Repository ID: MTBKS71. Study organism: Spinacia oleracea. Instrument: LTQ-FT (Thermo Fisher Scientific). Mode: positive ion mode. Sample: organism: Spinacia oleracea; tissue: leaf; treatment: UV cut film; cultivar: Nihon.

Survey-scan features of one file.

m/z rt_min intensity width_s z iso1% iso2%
307.151 6.84 1.0e4 13 - - -
394.932 6.84 8.4e3 10 - - -
229.093 6.86 2.4e4 7 - - -
345.549 6.86 2.0e4 8 - - -
394.920 6.86 1.6e4 7 - - -
325.223 6.86 1.6e4 8 - - -
360.150 6.89 2.7e4 13 - - -
340.123 6.89 9.5e3 5 - - -
162.556 6.93 1.5e4 11 - - -
289.092 6.96 1.7e4 7 - - -
1369.978 6.96 1.4e4 9 2 231 -
525.122 6.96 9.7e3 9 - - -
523.188 6.99 3.0e4 18 1 30 -
363.069 6.99 1.3e4 7 - - -
361.134 6.99 1.2e4 15 - - -
342.140 6.99 9.0e3 7 - - -
1198.418 7.02 2.8e4 11 2 83 -
1117.390 7.02 1.3e4 11 - - -
394.899 7.02 1.1e4 11 - - -
204.086 7.02 1.1e4 11 - - -
1288.952 7.02 8.6e3 13 - - -
691.058 7.05 2.6e4 9 - - -
614.276 7.05 2.2e4 11 - - -
705.186 7.05 1.8e4 17 - - -
684.257 7.05 1.1e4 9 1 32 -
249.206 7.05 9.4e3 15 - - -
235.181 7.08 3.2e4 20 - - -
1044.385 7.08 2.7e4 13 1 40 -
829.283 7.08 1.2e4 15 - - -
1108.384 7.08 1.1e4 15 2 114 -
1408.434 7.08 1.1e4 11 - - -
523.207 7.08 9.2e3 15 - - -
1386.503 7.08 8.4e3 15 - - -
1351.465 7.11 2.1e4 11 - - -
1227.368 7.11 2.0e4 13 1 48 -
1009.348 7.11 1.8e4 15 1 67 -
1382.102 7.11 1.4e4 15 - - -
1206.438 7.11 1.4e4 11 1 66 -
1066.317 7.11 1.3e4 13 - - -
865.324 7.11 1.1e4 13 - - -
460.724 7.14 1.4e4 9 - - -
493.118 7.14 9.0e3 11 - - -
692.234 7.14 8.2e3 11 - - -
263.017 7.17 3.1e4 14 - - -
666.176 7.17 1.9e4 10 - - -
495.115 7.17 1.1e4 9 - - -
864.321 7.20 2.9e4 13 - - -
1047.305 7.20 2.2e4 13 - - -
460.730 7.20 1.2e4 5 - - -
242.087 7.20 1.2e4 11 - - -
425.289 7.20 1.1e4 9 - - -
379.039 7.20 1.1e4 21 - - -
1140.660 7.20 9.9e3 12 - - -
614.280 7.26 3.1e4 10 - - -
614.261 7.26 2.3e4 13 - - -
249.038 7.26 1.5e4 5 - - -
394.888 7.26 1.2e4 14 - - -
1027.382 7.26 1.1e4 10 - - -
249.206 7.26 9.9e3 14 - - -
238.038 7.26 9.6e3 7 - - -
552.851 7.29 2.6e4 8 - - -
339.093 7.29 1.9e4 5 - - -
394.897 7.29 1.9e4 8 - - -
335.074 7.29 1.4e4 5 - - -
368.572 7.29 1.4e4 18 - - -
325.210 7.29 1.0e4 12 - - -
428.037 7.29 8.9e3 10 - - -
552.897 7.31 8.3e3 18 - - -
614.311 7.34 3.1e4 9 - - -
691.098 7.34 3.0e4 9 - - -
342.140 7.34 3.0e4 11 - - -
552.882 7.34 2.6e4 10 - - -
622.256 7.34 1.8e4 7 - - -
921.453 7.34 1.8e4 9 - - -
460.736 7.34 1.8e4 11 - - -
345.554 7.34 1.0e4 11 - - -
414.197 7.34 9.0e3 9 - - -
394.901 7.40 1.2e4 40 - - -
425.276 7.43 1.2e4 20 - - -
802.319 7.43 1.2e4 11 1 38 -
159.112 7.43 1.2e4 11 - - -
691.073 7.46 2.3e4 15 - - -
552.859 7.46 1.9e4 23 - - -
366.285 7.46 1.4e4 15 - - -
502.602 7.46 1.3e4 38 - - -
614.298 7.49 1.8e4 15 - - -
691.084 7.49 1.7e4 17 - - -
789.812 7.49 1.4e4 19 - - -
1103.705 7.49 1.2e4 285 1 31 -
382.083 7.49 1.0e4 7 - - -
394.912 7.49 1.0e4 9 - - -
460.727 7.49 9.7e3 13 - - -
540.947 7.53 1.5e4 92 3 51 -
1105.692 7.53 1.4e4 34 - - -
249.206 7.53 8.6e3 22 - - -
723.196 7.59 3.0e4 32 - - -
691.044 7.59 1.3e4 25 - - -
789.755 7.59 9.8e3 13 - - -
552.837 7.59 8.9e3 13 - - -
350.117 7.62 1.2e4 32 - - -
382.083 7.62 1.0e4 21 - - -
263.017 7.65 1.4e4 28 - - -
702.267 7.68 1.8e4 30 1 28 -
981.475 7.68 1.2e4 32 2 78 -
1139.655 7.72 1.7e4 182 1 72 -
789.775 7.72 9.7e3 19 - - -
249.206 7.72 9.7e3 25 - - -
614.270 7.75 1.1e4 13 - - -
552.845 7.75 1.0e4 17 - - -
425.269 7.75 8.1e3 15 - - -
614.291 7.84 1.3e4 24 - - -
236.184 7.84 9.6e3 11 - - -
278.573 7.90 9.8e3 26 - - -
263.017 8.00 1.1e4 29 - - -
552.874 8.03 8.0e3 17 - - -
691.082 8.06 1.3e4 26 - - -
614.300 8.06 1.0e4 15 - - -
249.206 8.06 9.9e3 11 - - -
552.867 8.09 1.0e4 30 - - -
691.040 8.18 1.2e4 12 - - -
614.261 8.18 1.1e4 12 - - -
236.184 8.22 8.4e3 49 - - -
350.117 8.25 1.3e4 34 - - -
552.847 8.25 1.2e4 22 - - -
789.766 8.25 9.8e3 10 - - -
614.271 8.28 1.4e4 18 - - -
394.894 8.28 9.5e3 20 - - -
249.206 8.28 9.2e3 38 - - -
460.707 8.28 8.1e3 20 - - -
614.278 8.31 1.0e4 14 - - -
552.854 8.35 9.3e3 16 - - -
691.060 8.38 1.3e4 20 - - -
789.779 8.45 1.1e4 26 - - -
921.403 8.45 8.5e3 20 - - -
502.587 8.45 8.4e3 24 - - -
1382.075 8.45 8.0e3 18 - - -
552.875 8.55 9.4e3 10 - - -
540.613 8.58 2.1e4 150 - - -
614.292 8.61 1.4e4 56 - - -
691.076 8.61 1.3e4 51 - - -
350.117 8.61 1.3e4 16 - - -
552.862 8.61 1.2e4 17 - - -
425.283 8.64 8.1e3 11 - - -
460.721 8.67 8.1e3 21 - - -
614.317 8.70 1.1e4 6 - - -
789.827 8.70 8.1e3 9 - - -
278.573 8.79 2.0e4 27 2 28 -
614.300 8.79 1.3e4 25 - - -
691.087 8.79 1.3e4 83 - - -
552.872 8.79 9.9e3 13 - - -
789.799 8.79 9.9e3 22 - - -
308.081 8.79 8.4e3 24 2 27 -
921.427 8.79 8.3e3 24 - - -
307.585 8.82 1.6e4 14 - - -
614.281 8.88 1.0e4 7 - - -
691.064 8.88 1.0e4 5 - - -
691.096 8.94 1.3e4 9 - - -
614.309 8.94 1.2e4 9 - - -
810.388 8.94 9.2e3 226 - - -
552.880 8.94 9.1e3 12 - - -
394.918 8.94 8.3e3 23 - - -
921.442 8.94 8.1e3 86 - - -
308.081 9.09 9.8e3 20 - - -
307.585 9.30 2.1e4 35 - - -
789.811 9.30 9.8e3 95 - - -
249.206 9.33 9.1e3 36 - - -
540.947 9.36 1.5e4 84 - - -
236.184 9.36 9.1e3 40 - - -
614.276 9.39 1.0e4 7 - - -
552.853 9.39 8.5e3 11 - - -
789.779 9.39 8.4e3 9 - - -
350.117 9.42 1.4e4 29 - - -
691.077 9.60 1.0e4 24 - - -
789.799 9.60 8.7e3 18 - - -
552.862 9.69 8.6e3 27 - - -
350.117 9.97 1.4e4 42 - - -
614.312 9.97 1.1e4 31 - - -
691.105 9.97 1.0e4 18 - - -
552.886 9.97 8.6e3 24 - - -
552.872 10.06 9.2e3 15 - - -
810.889 10.12 8.5e3 211 - - -
691.103 10.15 9.2e3 9 - - -
307.585 10.24 1.2e4 11 - - -
236.184 10.24 8.1e3 44 - - -
614.304 10.28 1.1e4 19 - - -
552.876 10.28 9.1e3 65 - - -
691.080 10.40 1.2e4 29 - - -
552.860 10.52 1.6e4 9 - - -
394.903 10.52 1.3e4 10 - - -
460.722 10.52 1.1e4 12 - - -
502.604 10.52 1.0e4 14 - - -
1382.101 10.52 9.8e3 34 - - -
368.579 10.52 8.5e3 24 - - -
235.180 10.55 2.7e4 20 - - -
614.286 10.55 2.0e4 24 - - -
691.068 10.55 1.9e4 14 - - -
252.054 10.55 1.2e4 7 - - -
425.281 10.55 1.2e4 15 - - -
460.718 10.55 1.1e4 10 - - -
691.051 10.58 1.3e4 7 - - -
